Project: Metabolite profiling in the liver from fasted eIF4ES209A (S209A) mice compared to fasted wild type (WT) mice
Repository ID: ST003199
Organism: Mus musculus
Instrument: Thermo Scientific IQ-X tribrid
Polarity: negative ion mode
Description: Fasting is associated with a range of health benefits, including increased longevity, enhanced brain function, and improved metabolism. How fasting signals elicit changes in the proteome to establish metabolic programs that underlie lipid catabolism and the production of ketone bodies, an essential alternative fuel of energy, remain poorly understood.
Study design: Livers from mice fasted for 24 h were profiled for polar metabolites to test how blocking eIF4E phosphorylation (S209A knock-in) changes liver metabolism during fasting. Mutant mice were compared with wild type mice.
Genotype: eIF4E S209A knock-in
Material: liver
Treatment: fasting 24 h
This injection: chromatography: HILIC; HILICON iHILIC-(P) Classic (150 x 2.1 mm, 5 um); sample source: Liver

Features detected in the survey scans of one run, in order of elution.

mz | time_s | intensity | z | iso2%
697.481 | 131 | 1.8e4 | - | -
698.487 | 131 | 1.7e4 | - | -
619.289 | 132 | 1.5e5 | - | -
272.136 | 132 | 4.4e4 | - | -
122.072 | 132 | 2.8e4 | - | -
800.564 | 134 | 1.2e4 | - | -
175.061 | 135 | 5.7e4 | - | -
553.236 | 135 | 1.0e4 | - | -
297.615 | 137 | 5.1e4 | 2 | -
594.241 | 139 | 1.0e5 | 1 | 10
100.986 | 139 | 4.3e4 | - | -
296.065 | 139 | 1.4e4 | - | -
148.907 | 140 | 7.9e4 | - | -
300.652 | 140 | 4.1e4 | 2 | -
178.880 | 140 | 4.0e4 | - | -
162.903 | 140 | 3.5e4 | - | -
180.879 | 140 | 1.6e4 | - | -
164.901 | 140 | 1.5e4 | - | -
207.139 | 140 | 1.0e4 | - | -
133.087 | 142 | 4.5e4 | - | -
271.155 | 142 | 3.4e4 | 1 | -
181.995 | 142 | 1.4e4 | - | -
205.036 | 142 | 1.1e4 | - | -
83.050 | 142 | 1.0e4 | - | -
603.315 | 143 | 2.5e4 | - | -
199.997 | 145 | 6.7e4 | 2 | -
136.991 | 145 | 6.5e4 | - | -
121.034 | 145 | 1.6e4 | - | -
149.036 | 148 | 1.4e5 | 1 | -
602.312 | 148 | 7.8e4 | - | -
152.018 | 148 | 3.2e4 | - | -
126.069 | 149 | 6.5e4 | - | -
121.046 | 149 | 5.1e4 | - | -
121.048 | 149 | 1.9e4 | - | -
121.049 | 149 | 1.1e4 | - | -
238.076 | 151 | 1.7e4 | - | -
209.093 | 151 | 1.2e4 | - | -
187.109 | 152 | 6.8e4 | 1 | -
93.046 | 152 | 3.8e4 | - | -
98.061 | 152 | 2.6e4 | - | -
302.143 | 152 | 2.6e4 | - | -
145.087 | 152 | 2.4e4 | - | -
164.986 | 152 | 1.1e4 | - | -
210.044 | 154 | 6.1e4 | - | -
100.023 | 154 | 5.8e4 | - | -
125.036 | 154 | 4.8e4 | - | -
147.030 | 154 | 3.4e4 | - | -
223.076 | 154 | 3.0e4 | - | -
187.040 | 154 | 3.0e4 | - | -
257.078 | 154 | 2.4e4 | - | -
294.601 | 154 | 1.4e4 | - | -
241.083 | 156 | 5.1e4 | 1 | -
203.035 | 156 | 4.8e4 | - | -
144.012 | 156 | 4.6e4 | - | -
159.030 | 156 | 2.3e4 | - | -
221.046 | 156 | 1.8e4 | - | -
133.030 | 156 | 1.3e4 | - | -
189.056 | 156 | 1.1e4 | - | -
204.034 | 157 | 1.2e5 | - | -
103.036 | 157 | 3.6e4 | - | -
136.082 | 157 | 1.1e4 | - | -
215.073 | 159 | 4.4e4 | - | -
273.171 | 159 | 2.1e4 | - | -
173.093 | 159 | 1.4e4 | - | -
292.130 | 159 | 1.3e4 | - | -
103.043 | 160 | 1.1e5 | 1 | 61
75.009 | 160 | 1.1e5 | - | -
103.044 | 160 | 8.9e4 | 1 | 77
183.012 | 160 | 4.5e4 | - | -
136.040 | 160 | 2.0e4 | - | -
138.056 | 160 | 1.9e4 | - | -
241.145 | 160 | 1.8e4 | - | -
222.044 | 160 | 1.7e4 | - | -
376.143 | 160 | 1.4e4 | - | -
312.618 | 160 | 1.3e4 | - | -
120.069 | 160 | 1.1e4 | - | -
103.004 | 162 | 5.5e4 | - | -
84.045 | 162 | 2.7e4 | - | -
158.028 | 162 | 1.5e4 | - | -
175.098 | 162 | 1.5e4 | - | -
128.018 | 162 | 1.3e4 | - | -
219.081 | 162 | 1.2e4 | - | -
318.113 | 162 | 1.2e4 | - | -
279.135 | 162 | 1.1e4 | - | -
82.954 | 163 | 1.7e5 | - | -
204.067 | 163 | 1.6e5 | 1 | -
151.051 | 163 | 1.2e5 | - | -
188.093 | 163 | 1.0e5 | 1 | -
84.951 | 163 | 5.8e4 | - | -
251.129 | 163 | 4.2e4 | - | -
155.002 | 163 | 3.6e4 | - | -
233.103 | 163 | 2.4e4 | - | -
234.081 | 163 | 1.9e4 | - | -
213.125 | 163 | 1.2e4 | - | -
374.106 | 163 | 1.1e4 | - | -
229.119 | 165 | 1.0e5 | 1 | -
72.993 | 165 | 5.2e4 | - | -
192.034 | 165 | 4.6e4 | 1 | -
97.030 | 165 | 3.9e4 | - | -
100.004 | 165 | 2.4e4 | - | -
71.050 | 165 | 2.1e4 | - | -
568.268 | 165 | 1.9e4 | - | -
163.061 | 165 | 1.8e4 | - | -
272.136 | 165 | 1.7e4 | 2 | -
167.046 | 165 | 1.6e4 | - | -
246.153 | 165 | 1.3e4 | - | -
114.056 | 166 | 1.8e4 | - | -
272.125 | 168 | 6.6e4 | - | -
119.071 | 168 | 4.8e4 | - | -
113.024 | 168 | 3.7e4 | - | -
215.104 | 168 | 2.3e4 | - | -
220.065 | 168 | 2.2e4 | - | -
213.012 | 168 | 2.2e4 | - | -
134.041 | 168 | 1.7e4 | - | -
335.135 | 168 | 1.7e4 | - | -
191.013 | 168 | 1.4e4 | - | -
195.033 | 168 | 1.3e4 | - | -
185.134 | 168 | 1.0e4 | - | -
258.146 | 170 | 1.2e5 | 1 | -
291.085 | 170 | 1.2e5 | 1 | -
86.025 | 170 | 1.1e5 | - | -
146.028 | 170 | 1.1e5 | - | -
115.076 | 170 | 5.7e4 | - | -
135.044 | 170 | 4.4e4 | - | -
284.056 | 170 | 3.8e4 | - | -
201.088 | 170 | 3.3e4 | - | -
404.193 | 170 | 3.0e4 | 1 | -
168.067 | 170 | 3.0e4 | - | -
167.980 | 170 | 2.6e4 | - | -
102.038 | 170 | 2.5e4 | - | -
179.035 | 170 | 2.4e4 | - | -
497.165 | 170 | 2.4e4 | - | -
128.983 | 170 | 2.2e4 | - | -
459.167 | 170 | 2.1e4 | - | -
220.029 | 170 | 2.1e4 | - | -
204.947 | 170 | 1.6e4 | - | -
286.053 | 170 | 1.2e4 | - | -
107.036 | 170 | 1.1e4 | - | -
83.050 | 170 | 1.1e4 | - | -
160.957 | 170 | 1.0e4 | - | -
278.115 | 170 | 9.8e3 | - | -
246.044 | 171 | 8.6e4 | 1 | -
99.045 | 171 | 5.6e4 | - | -
267.146 | 171 | 4.6e4 | - | -
134.051 | 171 | 4.4e4 | - | -
230.104 | 171 | 3.0e4 | - | -
114.020 | 171 | 2.9e4 | - | -
270.061 | 171 | 2.2e4 | - | -
134.054 | 171 | 2.0e4 | - | -
207.139 | 171 | 1.8e4 | - | -
153.019 | 171 | 1.7e4 | - | -
261.055 | 171 | 1.5e4 | - | -
108.997 | 171 | 1.3e4 | - | -
211.134 | 171 | 1.2e4 | - | -
141.056 | 171 | 1.1e4 | - | -
186.041 | 171 | 1.0e4 | - | -
308.101 | 171 | 1.0e4 | - | -
174.077 | 173 | 1.4e5 | 1 | -
594.241 | 173 | 1.4e5 | 1 | 9
297.615 | 173 | 6.4e4 | 2 | -
116.035 | 173 | 4.4e4 | - | -
334.133 | 173 | 4.1e4 | - | -
170.997 | 173 | 3.8e4 | - | -
236.024 | 173 | 3.1e4 | - | -
172.062 | 173 | 2.7e4 | - | -
221.093 | 173 | 2.5e4 | - | -
225.150 | 173 | 2.2e4 | - | -
96.045 | 173 | 2.2e4 | - | -
274.093 | 173 | 1.5e4 | - | -
108.046 | 173 | 1.5e4 | - | -
616.223 | 173 | 1.2e4 | - | -
114.069 | 174 | 1.4e5 | - | -
207.994 | 174 | 4.6e4 | - | -
126.056 | 174 | 2.9e4 | - | -
120.997 | 174 | 2.9e4 | - | -
166.563 | 174 | 2.4e4 | - | -
82.030 | 174 | 2.0e4 | - | -
168.999 | 174 | 1.8e4 | - | -
395.208 | 174 | 1.2e4 | - | -
80.051 | 174 | 1.0e4 | - | -
180.034 | 176 | 9.1e4 | - | -
112.040 | 176 | 5.6e4 | - | -
114.570 | 176 | 1.8e4 | - | -
240.018 | 176 | 1.7e4 | - | -
304.097 | 177 | 1.3e5 | 1 | 4
188.057 | 177 | 4.7e4 | - | -
189.004 | 177 | 4.5e4 | - | -
161.009 | 177 | 2.4e4 | - | -
288.929 | 177 | 2.2e4 | - | -
172.098 | 177 | 1.7e4 | - | -
160.062 | 179 | 7.0e4 | - | -
302.136 | 179 | 3.5e4 | - | -
85.066 | 179 | 1.7e4 | - | -
151.007 | 179 | 1.7e4 | - | -
117.056 | 181 | 7.9e4 | - | -
160.007 | 182 | 1.5e4 | - | -
74.025 | 184 | 1.3e5 | - | -
293.078 | 184 | 1.1e5 | 1 | -
243.099 | 184 | 3.9e4 | - | -
215.067 | 184 | 3.6e4 | - | -
